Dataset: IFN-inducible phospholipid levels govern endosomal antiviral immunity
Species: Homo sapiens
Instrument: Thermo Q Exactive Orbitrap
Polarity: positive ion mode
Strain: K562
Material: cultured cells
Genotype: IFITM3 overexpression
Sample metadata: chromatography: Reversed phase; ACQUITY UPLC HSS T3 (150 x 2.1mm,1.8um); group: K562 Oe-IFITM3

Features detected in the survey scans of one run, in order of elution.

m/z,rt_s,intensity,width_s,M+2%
256.9858,110,6.0e3,91,-
414.8646,111,1.4e4,52,-
755.1683,111,8.7e3,5,-
136.0758,111,6.2e3,55,-
243.1831,112,8.7e4,5,-
170.1177,112,1.1e4,378,-
176.0233,112,7.5e3,146,-
521.3359,112,4.2e4,5,37
376.8491,112,1.6e4,63,-
618.4180,112,1.3e4,5,-
474.8259,112,1.2e4,44,-
125.0712,112,1.0e4,225,-
394.8220,112,7.6e3,55,-
151.0868,112,5.8e3,139,-
238.9526,114,1.1e4,111,-
155.1480,114,8.9e3,20,-
142.0350,114,8.6e3,145,-
272.2223,114,7.9e3,10,-
696.4674,114,6.2e3,6,-
141.1438,116,8.6e3,44,-
300.9741,116,8.3e3,145,-
239.1644,116,6.4e3,20,-
139.0181,116,2.9e4,227,-
335.9319,116,1.2e4,87,-
398.9233,116,9.6e3,75,-
258.2067,116,9.2e3,4,-
789.5256,116,8.2e3,6,-
666.1959,116,7.2e3,7,-
667.1159,116,6.8e3,7,-
574.3920,116,6.6e3,5,-
196.0042,116,6.5e3,55,-
183.1494,116,6.1e3,37,-
681.7911,116,6.1e3,7,-
227.2065,116,5.9e3,7,-
354.8672,117,9.7e3,61,-
852.5669,117,7.3e3,10,-
395.8940,117,7.0e3,55,-
242.2844,118,2.9e4,5,-
338.8694,118,9.7e3,106,-
222.0379,118,7.0e3,83,-
